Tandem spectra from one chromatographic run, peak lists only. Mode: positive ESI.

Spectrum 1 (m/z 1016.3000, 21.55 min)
m/z	149.044	221.086	223.063	237.079	238.079	239.075	266.999	267.999	268.995	281.052	282.051	283.048	285.009	287.008	299.063	301.059	341.017	342.018	343.015	344.015	355.070	356.071	357.067	358.067	359.030	360.025	361.027	469.921
abundance	32	14	18	90	43	33	24	15	17	40	22	41	33	24	22	20	60	32	57	26	79	70	100	31	21	20	17	14

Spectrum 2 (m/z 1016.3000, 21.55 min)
m/z	281.078	282.170	283.131	343.004	344.091	355.057	356.060	357.067	358.025	373.163	429.210	430.154	431.180	432.088	433.172	447.178	449.143	503.117	504.103	505.123	506.083	507.067	965.768	967.123	981.216
abundance	11	9	9	5	4	14	13	16	5	6	20	20	30	14	10	5	4	10	19	31	19	11	13	100	22

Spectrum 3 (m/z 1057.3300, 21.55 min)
m/z	356.134	540.927	870.972	939.959	967.013	968.932	972.564	982.073	999.867	1020.620	1029.184	1039.834
abundance	11	35	11	56	32	17	27	32	14	20	100	56

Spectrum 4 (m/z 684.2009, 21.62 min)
m/z	147.066	149.045	207.032	221.084	223.064	225.043	239.095	266.999	281.051	285.010	299.062	341.018	355.070	359.028	400.985	429.088	475.003
abundance	12	19	13	40	5	17	8	10	18	10	7	100	55	43	15	33	6

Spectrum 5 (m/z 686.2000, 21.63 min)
m/z	147.065	149.045	207.032	221.084	222.085	223.079	225.043	239.095	266.999	281.051	283.048	285.009	287.007	341.017	342.018	343.015	355.070	356.070	357.067	359.028	360.029	361.026	400.985	402.982	429.088	430.089	431.087	477.002
abundance	21	35	19	63	17	18	25	11	13	23	11	14	9	96	54	100	50	30	52	42	24	40	9	18	21	18	39	10

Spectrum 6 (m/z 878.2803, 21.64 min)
m/z	237.034	607.136	828.609	829.249
abundance	18	6	16	100

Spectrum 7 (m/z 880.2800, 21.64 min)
m/z	163.060	237.079	238.080	239.076	311.098
abundance	4	100	25	21	6

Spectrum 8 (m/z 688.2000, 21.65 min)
m/z	147.065	149.045	151.041	207.032	221.084	222.085	223.080	225.043	227.039	283.048	341.017	342.017	343.015	344.015	345.013	355.070	356.070	357.067	358.067	359.062	360.029	361.026	362.026	363.023	402.983	431.087	432.086	433.084
abundance	19	31	11	12	42	19	30	18	12	17	29	38	100	44	37	17	18	52	20	19	17	46	19	15	12	27	15	24

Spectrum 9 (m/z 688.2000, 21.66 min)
m/z	341.064	342.079	343.034	344.022	345.081	355.145	356.108	357.078	358.052	359.069	429.108	430.142	431.087	432.093	433.050
abundance	5	5	15	7	7	6	7	19	9	11	16	33	100	61	85

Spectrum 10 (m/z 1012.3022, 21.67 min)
m/z	147.065	149.045	207.034	221.084	223.063	225.043	237.079	266.999	281.051	285.009	299.061	341.017	355.070	359.028	415.037	429.090
abundance	13	22	6	12	12	15	80	30	51	33	23	71	100	35	9	6

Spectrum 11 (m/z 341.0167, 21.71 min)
m/z	323.374	324.955	325.970	326.972
abundance	5	100	29	5

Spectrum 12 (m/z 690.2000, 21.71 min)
m/z	149.045	151.041	221.084	222.084	223.081	224.081	225.075	227.039	283.049	342.017	343.015	344.015	345.013	346.014	347.011	357.067	358.067	359.065	360.064	361.027	362.025	363.023	364.023	404.979	431.086	432.087	433.085	434.085
abundance	26	28	33	21	52	19	16	25	18	23	95	81	100	32	17	48	37	63	17	39	37	49	16	20	17	20	37	18

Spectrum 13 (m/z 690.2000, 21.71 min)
m/z	342.997	343.988	344.994	346.074	357.148	358.035	359.080	360.012	361.069	430.056	431.098	432.094	433.065	434.061	435.053
abundance	12	8	12	4	15	11	18	7	4	7	47	48	100	45	50

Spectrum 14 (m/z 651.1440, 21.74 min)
m/z	199.247	221.161	255.274	295.052	313.270	355.195	429.125	453.162	489.022	493.804	518.620	521.199	534.981	550.521	560.658	563.021	565.455	587.144	590.410	591.633	592.951	595.525	608.808	615.186	632.281	633.604	634.527	642.924
abundance	19	70	17	27	13	15	61	12	42	17	13	13	45	19	12	30	15	23	13	40	38	14	36	15	43	100	51	23

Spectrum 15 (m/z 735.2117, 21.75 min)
m/z	297.284	311.386	427.755	479.260	588.499	617.611	619.024	620.118	640.449	649.798	650.426	651.150	663.360	674.728	675.585	676.585	677.389	678.379	691.014	698.201	699.008	699.757	700.477	716.450	717.510	718.557	725.999	727.054
abundance	7	12	11	12	7	9	7	7	7	9	9	10	9	11	33	16	34	9	9	15	12	10	13	18	100	41	10	7

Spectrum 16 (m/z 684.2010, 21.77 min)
m/z	147.066	149.045	207.032	221.084	223.063	225.043	239.095	266.999	281.051	285.009	299.062	341.017	355.070	359.028	400.984	429.088	475.003
abundance	12	21	12	41	6	16	8	11	18	10	8	100	56	43	14	32	6

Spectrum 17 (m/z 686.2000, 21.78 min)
m/z	147.066	149.045	207.032	221.084	222.085	223.080	225.043	239.094	266.998	281.051	282.051	283.049	285.009	341.018	342.018	343.015	355.070	356.070	357.068	359.028	360.028	361.026	400.984	402.983	429.087	430.090	431.087	477.000
abundance	22	32	19	61	12	17	22	12	12	20	11	9	14	95	52	100	50	22	52	39	24	41	10	17	16	14	40	10

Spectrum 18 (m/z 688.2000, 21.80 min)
m/z	147.065	149.045	221.084	222.084	223.080	225.044	227.039	268.996	281.052	283.049	341.017	342.018	343.015	344.015	345.013	355.069	356.070	357.067	358.068	359.063	360.027	361.025	362.026	363.023	402.983	431.086	432.088	433.084
abundance	13	21	32	14	31	16	14	10	11	16	28	29	100	39	37	15	20	52	21	23	13	39	17	17	14	29	11	22

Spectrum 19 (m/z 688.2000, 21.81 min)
m/z	342.000	343.025	344.012	345.071	355.107	356.081	357.058	358.030	359.028	429.053	430.066	431.105	432.080	433.074	449.163	671.361
abundance	5	15	5	8	6	6	24	10	12	16	27	100	61	92	5	5

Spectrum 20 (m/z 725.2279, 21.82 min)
m/z	356.371	377.106	452.296	453.403	465.501	466.712	479.513	512.106	551.645	563.032	591.170	597.949	598.942	606.213	606.823	665.472	666.480	667.596	682.825	683.546	687.410	688.979	690.046	696.265	707.629	708.756	714.219	717.661
abundance	9	6	6	9	7	7	6	8	6	12	7	13	14	8	10	9	15	27	10	6	8	18	15	11	100	38	6	12

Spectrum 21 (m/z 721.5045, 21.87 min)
m/z	465.192	469.320	479.558	511.156	515.337	545.286	547.613	575.545	603.846	605.172	606.224	633.323	636.362	637.157	657.668	661.070	661.897	663.185	673.447	674.599	675.456	676.743	679.508	681.281	685.409	686.223	703.294	704.222
abundance	21	16	14	16	12	13	12	16	15	13	12	23	78	26	14	61	33	87	12	19	12	16	16	11	92	18	100	34

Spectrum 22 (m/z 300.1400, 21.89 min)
m/z	111.014	112.127	126.952	138.104	171.008	177.128	184.020	189.009	228.222	240.106	243.115	256.143	258.042	282.235	283.217
abundance	5	11	9	12	5	6	11	10	7	21	8	11	4	77	100

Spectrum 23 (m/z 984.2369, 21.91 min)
m/z	136.122	147.065	149.045	207.032	223.064	225.047	266.998	268.000	268.996	281.051	282.051	283.048	285.009	286.010	287.007	299.061	341.017	342.018	343.015	355.070	356.069	357.066	359.028	360.028	361.029	429.089	649.491	841.999
abundance	5	8	10	9	18	13	40	6	12	65	17	19	39	9	10	23	53	23	26	100	49	42	20	10	10	7	5	5

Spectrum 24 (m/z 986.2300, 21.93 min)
m/z	281.019	282.158	282.928	343.010	355.147	356.094	356.979	371.101	372.105	373.087	429.969	431.114	432.004	445.054	447.114	523.119	869.399	879.036	901.499	926.183	928.529	935.183	939.771	950.397	951.185	967.948	968.909	969.683
abundance	39	20	39	36	44	47	69	44	28	50	38	42	21	32	100	25	23	50	46	38	33	35	26	20	40	57	40	41

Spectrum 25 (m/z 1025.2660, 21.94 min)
m/z	283.299	311.283	579.204	609.103	633.301	669.919	712.430	744.497	907.843	909.721	930.891	937.043	939.740	940.343	964.568	965.741	966.795	967.749	968.673	987.813	988.847	989.632	990.535	995.584	1007.078	1007.802	1008.815	1010.805
abundance	19	32	19	13	13	13	13	14	14	21	13	41	21	13	16	52	57	46	14	15	31	28	16	28	100	26	51	15

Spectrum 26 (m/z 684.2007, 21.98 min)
m/z	147.065	149.045	207.032	221.084	223.063	225.043	239.095	266.999	281.051	285.009	299.062	341.017	355.070	359.028	400.984	429.088	475.003
abundance	10	19	12	40	6	16	7	10	17	11	8	100	54	42	15	32	7

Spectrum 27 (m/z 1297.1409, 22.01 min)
m/z	1161.017	1175.116	1249.055	1262.466	1263.093	1264.953	1281.081
abundance	5	20	31	21	100	16	6

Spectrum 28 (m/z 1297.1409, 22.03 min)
m/z	1173.973	1248.030	1262.014	1264.113
abundance	18	26	100	12

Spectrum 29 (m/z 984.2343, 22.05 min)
m/z	105.117	151.200	209.032	215.995	249.052	267.000	278.786	281.051	299.064	341.020	355.070	356.069	357.067	515.411	540.435	695.321	933.372
abundance	24	26	22	19	23	46	24	37	33	50	100	59	36	21	26	24	27

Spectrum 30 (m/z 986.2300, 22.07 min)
m/z	759.128	845.987	847.056	859.952	861.072	862.206	863.111	877.109	878.211	879.105	951.039	968.801
abundance	4	6	29	5	30	6	22	10	23	100	6	7

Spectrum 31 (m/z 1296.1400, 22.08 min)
m/z	1158.910	1172.911	1189.060	1246.883	1260.931	1262.886	1278.887
abundance	6	29	5	27	100	18	5

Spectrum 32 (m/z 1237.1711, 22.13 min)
m/z	1012.786	1027.012	1100.076	1100.995	1115.038	1188.947	1203.005	1204.161	1205.017	1220.407	1221.097
abundance	4	8	6	42	23	100	64	5	22	5	12

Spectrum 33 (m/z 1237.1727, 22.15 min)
m/z	1011.902	1026.032	1099.019	1099.968	1113.954	1130.092	1187.303	1188.011	1201.909	1203.354	1204.034	1219.553	1220.231
abundance	5	8	7	46	23	4	18	100	77	7	30	8	17

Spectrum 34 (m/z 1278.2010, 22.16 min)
m/z	357.082	561.235	833.589	841.644	869.530	945.502	995.132	1027.843	1065.185	1078.419	1095.031	1116.263	1117.526	1146.857	1159.898	1161.154	1163.660	1193.857	1216.414	1221.895	1225.121	1226.415	1227.631	1236.836	1237.942	1243.510	1260.852	1261.776
abundance	69	12	25	25	8	18	21	45	17	8	12	16	10	38	11	61	82	100	7	26	18	16	24	7	40	53	76	38

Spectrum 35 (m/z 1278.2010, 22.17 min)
m/z	356.245	499.674	639.461	723.276	859.089	942.366	1062.348	1116.073	1127.011	1148.606	1156.973	1162.663	1175.434	1190.400	1193.853	1200.822	1204.258	1215.531	1218.746	1220.054	1238.121	1241.395	1242.101	1250.207	1260.158
abundance	31	41	21	24	39	49	32	29	23	11	63	43	52	16	28	27	18	42	13	100	61	28	10	46	77

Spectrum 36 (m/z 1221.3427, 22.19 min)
m/z	281.052	341.028	343.169	355.174	356.058	428.490	429.196	430.210	431.158	445.191	503.088	504.115	505.149	579.226	1169.914	1171.111	1186.083	1187.215
abundance	12	10	4	21	10	5	17	11	8	6	15	5	16	5	6	7	35	100

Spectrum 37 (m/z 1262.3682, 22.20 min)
m/z	610.150	818.025	819.215	907.235	966.092	999.017	1025.950	1041.000	1085.052	1087.018	1088.017	1100.274	1101.226	1145.932	1174.458	1175.221	1187.271	1203.478	1207.364	1212.852	1214.843	1224.709	1236.120	1237.988
abundance	8	9	9	5	7	7	6	15	8	15	8	12	28	8	41	100	10	6	8	15	12	5	11	6

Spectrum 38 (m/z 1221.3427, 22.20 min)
m/z	281.058	340.971	341.947	355.007	356.046	371.077	429.082	430.082	503.087	504.083	1184.106	1184.992	1186.146
abundance	13	11	8	28	12	7	35	20	22	13	7	25	100

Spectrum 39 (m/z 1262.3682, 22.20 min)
m/z	549.023	623.129	1012.064	1085.733	1100.143	1173.999	1177.326	1202.326	1226.485	1243.741	1244.723
abundance	6	8	9	18	24	100	12	15	12	30	17

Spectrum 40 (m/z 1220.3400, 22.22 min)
m/z	281.080	341.015	355.059	371.149	428.954	445.143	503.159	1184.053	1185.173
abundance	17	15	29	6	38	10	12	34	100

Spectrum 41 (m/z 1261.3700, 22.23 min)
m/z	595.110	611.572	965.195	975.617	1084.778	1099.057	1173.184	1215.617	1217.195	1243.860	1244.906
abundance	4	6	33	5	18	13	100	13	10	16	16

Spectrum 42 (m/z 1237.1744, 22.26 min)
m/z	1027.983	1101.044	1102.034	1115.055	1115.978	1130.399	1131.380	1132.026	1189.917	1203.959	1205.074	1206.038	1221.427	1222.132
abundance	6	8	36	7	40	10	21	43	100	49	6	23	9	36

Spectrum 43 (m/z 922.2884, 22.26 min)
m/z	147.066	149.045	207.032	223.064	225.043	266.999	281.051	285.009	299.062	341.018	355.070	359.029	371.101	429.087
abundance	6	9	6	13	7	28	38	27	15	51	100	22	5	10

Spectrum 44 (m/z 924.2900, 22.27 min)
m/z	149.044	207.032	221.084	223.064	225.043	266.999	267.998	268.997	281.051	282.052	283.047	285.010	286.009	287.005	299.061	300.062	301.059	341.018	342.018	343.015	355.069	356.070	357.067	359.028	360.027	361.026	429.090	431.082
abundance	13	9	6	14	12	33	9	8	53	16	18	30	8	10	18	6	5	49	24	26	100	52	53	23	13	14	12	6

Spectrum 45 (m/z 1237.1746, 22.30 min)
m/z	1027.130	1100.090	1101.032	1114.288	1115.215	1130.270	1131.122	1187.670	1189.011	1203.032	1204.320	1205.244	1220.403	1221.170
abundance	9	6	35	5	32	15	55	5	100	50	6	21	12	37

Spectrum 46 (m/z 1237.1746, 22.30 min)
m/z	1026.015	1098.875	1100.049	1113.168	1114.086	1129.423	1130.106	1187.996	1201.971	1202.824	1203.973	1219.464	1220.157
abundance	4	5	30	8	28	10	47	100	45	4	17	9	29

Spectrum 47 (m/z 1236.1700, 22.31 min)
m/z	1011.022	1025.008	1098.979	1112.997	1129.007	1186.585	1187.186	1200.956	1203.025	1218.583	1219.257
abundance	6	11	46	54	93	24	100	48	23	23	28

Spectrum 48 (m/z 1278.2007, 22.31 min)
m/z	301.094	504.166	696.782	799.174	832.477	833.540	848.706	907.492	1084.388	1115.708	1117.301	1134.527	1165.280	1189.495	1191.062	1211.516	1218.700	1221.050	1238.057	1238.903	1241.300	1243.782	1261.151	1262.112	1263.431
abundance	23	9	9	8	5	8	10	66	14	20	13	18	29	56	29	48	100	29	19	16	20	70	33	9	18

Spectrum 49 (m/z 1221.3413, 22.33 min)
m/z	281.088	296.007	326.949	342.085	355.144	356.046	357.147	369.035	429.076	431.249	445.190	503.047	504.222	505.356	575.690	669.190	874.579	887.805	965.328	1113.138	1168.881	1170.168	1171.084	1186.507	1187.246	1204.839
abundance	19	4	7	10	26	21	22	10	66	13	5	9	28	5	5	6	8	7	14	6	7	15	6	77	100	4

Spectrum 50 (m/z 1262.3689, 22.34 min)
m/z	323.266	623.103	953.327	1014.969	1087.049	1170.805	1173.293	1175.166	1203.207	1207.436	1214.252	1233.804	1245.635
abundance	26	19	16	17	19	31	28	100	61	8	76	46	58

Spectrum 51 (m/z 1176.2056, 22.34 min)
m/z	951.892	966.068	1039.023	1040.007	1054.025	1070.027	1089.309	1092.165	1127.281	1128.047	1141.924	1143.036	1144.065	1159.647	1160.365
abundance	10	17	13	53	38	16	5	6	15	100	11	6	45	34	25

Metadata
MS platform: LTQ Velos ETD
Run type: blank
Method: lipidomics LC-MS/MS positive mode
Project: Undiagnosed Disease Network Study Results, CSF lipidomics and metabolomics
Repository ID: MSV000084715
